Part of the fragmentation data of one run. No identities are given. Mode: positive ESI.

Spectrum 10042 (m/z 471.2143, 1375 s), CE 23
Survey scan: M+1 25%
>25%: 471.2139
<25%: 346.6896 376.9997 424.8660

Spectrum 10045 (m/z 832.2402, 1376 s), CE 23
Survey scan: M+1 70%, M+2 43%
>25%: 299.0620 355.0703
<25%: 221.0846 228.9666 239.0955 281.0505 359.0278 415.0366 429.0889 469.8177 503.1069 772.8682

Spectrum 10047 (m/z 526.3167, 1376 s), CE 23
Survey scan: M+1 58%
>25%: 120.9336 180.9087 202.0894 206.7829 291.1571

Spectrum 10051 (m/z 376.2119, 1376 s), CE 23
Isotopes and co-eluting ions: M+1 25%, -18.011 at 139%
>25%: 178.8289 183.2227 217.1661 298.2889 376.2130

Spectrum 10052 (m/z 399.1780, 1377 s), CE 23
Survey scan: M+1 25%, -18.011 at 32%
>25%: 399.1776
<25%: 79.9662 90.9634 109.9717 198.9410 342.7594 366.3777

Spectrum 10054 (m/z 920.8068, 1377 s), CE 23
>25%: 164.9211 165.0760 265.8700 336.8215 419.5127 639.0825 760.4869

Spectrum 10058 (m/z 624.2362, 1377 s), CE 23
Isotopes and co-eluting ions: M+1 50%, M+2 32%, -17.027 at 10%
>25%: 83.9924 103.1004 158.9339 184.1555 188.2203 237.2718 289.0016 294.9649 524.2523

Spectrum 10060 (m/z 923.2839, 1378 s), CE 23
>25%: 923.2829
<25%: 194.0281 205.8874 235.7964 273.9302 433.6944 481.7734 863.4809

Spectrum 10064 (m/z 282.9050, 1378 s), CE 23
>25%: 121.8719 228.9637 241.8270

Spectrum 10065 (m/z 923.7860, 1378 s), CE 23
>25%: 923.7888
<25%: 222.2319 228.9619 279.0709 322.8818 396.9337 502.1318 578.6821

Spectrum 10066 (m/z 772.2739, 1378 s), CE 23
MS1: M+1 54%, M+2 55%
>25%: 80.9477 90.0045 199.8183 487.8612 567.3553 624.3749 659.7100 694.8008 765.8630

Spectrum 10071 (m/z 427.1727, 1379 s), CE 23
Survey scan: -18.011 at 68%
>25%: 427.1716
<25%: 72.3008 80.6183 96.7051 100.1778 103.2374 114.2471 119.2257 148.6286 215.3558 228.9624 260.4065 398.6864

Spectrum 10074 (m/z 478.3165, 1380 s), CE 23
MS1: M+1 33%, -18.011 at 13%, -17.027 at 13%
>25%: 89.9787 162.9285 179.0568 194.0813 202.0895 285.1267 418.3730

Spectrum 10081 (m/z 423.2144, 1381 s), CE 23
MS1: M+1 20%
>25%: 423.2140
<25%: 118.8506 216.9588 266.1202 272.3218 404.4681

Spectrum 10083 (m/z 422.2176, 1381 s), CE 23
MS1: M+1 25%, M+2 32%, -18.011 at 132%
>25%: 51.2403 60.2531 61.8608 65.2673 146.1207 360.1982

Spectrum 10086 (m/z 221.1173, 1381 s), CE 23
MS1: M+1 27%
>25%: 221.1171
<25%: 54.0107 55.0798 68.0892 90.9768 202.0895 215.8463

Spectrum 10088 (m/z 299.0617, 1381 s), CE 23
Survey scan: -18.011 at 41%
>25%: 63.0192 65.8854 101.9704 202.0896 225.1266

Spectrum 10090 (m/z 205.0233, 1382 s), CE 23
>25%: 202.0779 205.0232
<25%: 88.9782 203.0820

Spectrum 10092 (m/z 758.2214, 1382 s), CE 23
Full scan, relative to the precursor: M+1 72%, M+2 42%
>25%: 202.0777 281.0509 299.0616 355.0698 359.0285 415.0374 429.0885 503.1078
<25%: 88.9785 149.0451 167.0559 221.0844 225.0436 239.0951 295.1042 317.7017 341.0174 383.7155 402.6655 419.0855 430.0904 682.8870

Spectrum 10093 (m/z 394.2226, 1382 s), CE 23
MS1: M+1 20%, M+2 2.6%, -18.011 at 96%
>25%: 202.0778
<25%: 71.8917 104.9773

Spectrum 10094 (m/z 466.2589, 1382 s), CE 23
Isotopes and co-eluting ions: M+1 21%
>25%: 202.0775 228.9684
<25%: 54.0145 87.9064 124.0552 136.1589 307.3847 420.4946

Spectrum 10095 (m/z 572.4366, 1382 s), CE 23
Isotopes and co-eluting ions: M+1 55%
>25%: 88.9780 202.0778
<25%: 203.0808 468.6978 523.1790

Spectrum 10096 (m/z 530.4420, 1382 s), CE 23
>25%: 88.9782 202.0779 289.8951
<25%: 87.0914 94.9726 231.1891 382.0313

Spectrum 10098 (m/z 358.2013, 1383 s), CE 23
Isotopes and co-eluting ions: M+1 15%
>25%: 202.0775
<25%: 54.9109 86.0413 119.1023 330.8589

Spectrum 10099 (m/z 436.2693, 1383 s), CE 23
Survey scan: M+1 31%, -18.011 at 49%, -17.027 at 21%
>25%: 202.0776
<25%: 53.9019 53.9954 74.0536 84.8967 127.9547 128.1084 143.8719 151.0979 154.1210 265.2900

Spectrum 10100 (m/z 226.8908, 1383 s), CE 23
>25%: 53.9359 191.2008 202.0781 226.8910
<25%: 63.9741 64.9388 104.9883 203.0817 219.9053

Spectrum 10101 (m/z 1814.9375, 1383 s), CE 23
>25%: 202.0776
<25%: 807.8657 869.5739 1410.3962 1694.4429 1790.0233

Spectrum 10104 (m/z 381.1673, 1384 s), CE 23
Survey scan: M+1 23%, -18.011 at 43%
>25%: 202.0776 381.1671
<25%: 73.8820 228.9599 250.0544 259.3022 265.7338

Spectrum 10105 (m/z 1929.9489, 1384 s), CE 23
>25%: 150.7828 173.3904 202.0783 228.9690 510.0627 733.2358 837.5524 1531.4363
<25%: 241.8759 413.3947 772.1612 1194.1896

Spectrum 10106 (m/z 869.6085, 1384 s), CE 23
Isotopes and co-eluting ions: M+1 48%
>25%: 202.0775 708.5415
<25%: 107.9672 177.8731 203.0845 211.9574 228.9667 253.9062 661.2610 869.6060

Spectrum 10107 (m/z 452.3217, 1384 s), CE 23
>25%: 202.0780
<25%: 58.9612 108.9983 109.9438 236.9662 286.2020

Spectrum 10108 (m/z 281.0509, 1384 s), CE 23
>25%: 202.0780 281.0520
<25%: 78.0388 80.0057 95.9188 138.0800 155.0856 278.9884

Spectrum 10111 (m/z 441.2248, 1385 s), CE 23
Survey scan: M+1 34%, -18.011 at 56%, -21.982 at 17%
>25%: 441.2244
<25%: 76.9564 121.9121

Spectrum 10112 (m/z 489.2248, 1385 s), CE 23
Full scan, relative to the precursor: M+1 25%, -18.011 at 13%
>25%: 489.2249
<25%: 59.0012 103.0331 153.1906 203.0119 215.7474 228.9648 340.0772 400.9841

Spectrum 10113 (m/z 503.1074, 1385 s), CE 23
>25%: 54.9014 84.9612 88.9789 90.0376 92.0916 160.8884 167.0550 186.9194 202.0894 222.8534 228.9655 281.0511 299.0622 415.0367

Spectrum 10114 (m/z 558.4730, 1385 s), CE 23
>25%: 216.0511 255.7292 266.3256 533.9623

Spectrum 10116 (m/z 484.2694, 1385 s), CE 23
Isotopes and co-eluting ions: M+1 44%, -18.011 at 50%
>25%: 72.0794 85.9331 88.9781 91.0504 161.0298 228.9632 258.8928 465.7303 484.2748

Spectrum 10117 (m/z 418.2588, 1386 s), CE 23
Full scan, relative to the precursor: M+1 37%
>25%: 70.0738 187.1306 250.1280 356.9248

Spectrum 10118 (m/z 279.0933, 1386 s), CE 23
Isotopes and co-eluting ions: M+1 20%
>25%: 279.0930
<25%: 75.0510 122.0527 125.8380 131.0177 199.1023 228.9580 228.9711

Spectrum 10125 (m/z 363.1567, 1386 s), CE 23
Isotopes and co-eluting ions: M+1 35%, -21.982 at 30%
>25%: 363.1583
<25%: 58.0395 96.9136 156.8558 160.1454 310.8328

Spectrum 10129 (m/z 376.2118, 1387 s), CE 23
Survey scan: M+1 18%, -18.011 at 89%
>25%: 66.9593 90.1017 126.0679 152.0756 305.0250 308.1361

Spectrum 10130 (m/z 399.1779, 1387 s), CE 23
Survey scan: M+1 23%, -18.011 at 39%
>25%: 399.1777
<25%: 202.0659 259.8954 292.0152 295.8757 349.9985

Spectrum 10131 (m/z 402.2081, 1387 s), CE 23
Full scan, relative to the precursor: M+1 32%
>25%: 68.0202 78.9109 78.9195 88.9782 116.8509 123.1278 149.8600 151.0354 224.8548 233.0399 236.8121 255.0804

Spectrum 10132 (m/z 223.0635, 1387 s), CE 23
>25%: 223.0638
<25%: 50.1995 71.8797 86.3923 87.6555 92.7381 108.7404 148.3865

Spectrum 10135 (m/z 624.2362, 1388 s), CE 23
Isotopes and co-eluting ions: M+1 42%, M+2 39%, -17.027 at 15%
>25%: 114.0069 118.0896 170.9415 201.0708 202.0895 452.9949 550.5283

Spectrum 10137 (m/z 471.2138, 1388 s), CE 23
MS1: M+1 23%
>25%: 202.0895 228.9693 471.2145
<25%: 68.9593 76.0895 103.1255 107.8752 108.0393 137.0654 300.1321 393.3176

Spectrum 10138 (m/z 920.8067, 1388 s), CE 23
>25%: 159.0491 227.1385 269.9529 298.8969 347.9179 594.4265

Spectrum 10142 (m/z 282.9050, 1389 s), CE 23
>25%: 57.0469 87.8691 228.9714

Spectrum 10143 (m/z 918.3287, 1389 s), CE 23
>25%: 236.9329 280.8264 436.5315 492.9053 683.5982 696.1294 854.3475

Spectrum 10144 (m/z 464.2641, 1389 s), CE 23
>25%: 56.0372 128.9460 180.8348 250.8499 262.0852 297.1511 335.7880 408.1027

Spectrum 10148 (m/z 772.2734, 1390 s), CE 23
>25%: 80.9479 86.0492 220.7911 228.9621 567.5552 606.3229

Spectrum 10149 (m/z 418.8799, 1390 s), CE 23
>25%: 50.2170 51.8112 55.6644 57.0932 57.3730 78.6600 83.2227 86.8914 127.4256 146.2410 171.6357 202.0896

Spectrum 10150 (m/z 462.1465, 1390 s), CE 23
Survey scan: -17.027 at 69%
>25%: 50.0320 51.9692 58.0352 70.8829 127.0161 204.0304 295.0467 344.0310 377.9158

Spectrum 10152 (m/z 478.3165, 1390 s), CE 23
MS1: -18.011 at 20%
>25%: 74.9983 77.0125 81.9579 86.0562 185.2238 199.8921 207.2453 229.9781 426.8342

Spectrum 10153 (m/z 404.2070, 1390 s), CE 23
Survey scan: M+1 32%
>25%: 53.8602 57.2552 57.7742 59.0176 66.8506 76.8433 80.2621 82.6218 91.5234 144.3358 179.6665 195.7772 214.1799 333.6334

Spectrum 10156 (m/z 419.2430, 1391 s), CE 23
>25%: 65.0643 88.9783 144.1686 236.7335 237.8730 409.4930

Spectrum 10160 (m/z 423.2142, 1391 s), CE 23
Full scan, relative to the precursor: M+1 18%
>25%: 423.2143
<25%: 50.9574 93.0763 228.9691 403.8745

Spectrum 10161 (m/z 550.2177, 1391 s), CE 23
>25%: 111.0377 139.9952 228.9625 382.0491

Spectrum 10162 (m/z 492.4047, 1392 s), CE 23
>25%: 60.0147 227.9641 244.1714 261.1086 396.7384 406.0372 430.9645

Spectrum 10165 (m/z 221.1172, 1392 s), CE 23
>25%: 90.9768 221.1172
<25%: 55.9539 85.0286 96.0768 202.0896 202.1382

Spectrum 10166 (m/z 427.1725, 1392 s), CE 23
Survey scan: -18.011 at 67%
>25%: 427.1723
<25%: 57.0521 60.9946 137.1479

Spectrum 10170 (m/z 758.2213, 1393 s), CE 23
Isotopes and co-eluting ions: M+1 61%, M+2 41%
>25%: 281.0509 299.0618 355.0703 359.0287 415.0359 429.0885 503.1075
<25%: 107.9671 149.0450 170.8007 194.0575 202.0892 221.0852 225.0421 228.9618 239.0956 295.1039 295.3606 299.0822 341.0182 488.4682 537.4690

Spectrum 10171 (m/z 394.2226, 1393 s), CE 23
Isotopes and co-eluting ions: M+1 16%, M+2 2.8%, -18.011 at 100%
>25%: 54.2208 67.1270 67.1930 78.0658 79.2615 91.7860 204.0284 247.3346 272.9816

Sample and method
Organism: Homo sapiens
Acquired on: Thermo Orbitrap Exploris 240
Strain: HFF-hTERT fibroblasts
Time: 48 hours post infection
Treatment: mock infection
Material: cultured fibroblast cells
Run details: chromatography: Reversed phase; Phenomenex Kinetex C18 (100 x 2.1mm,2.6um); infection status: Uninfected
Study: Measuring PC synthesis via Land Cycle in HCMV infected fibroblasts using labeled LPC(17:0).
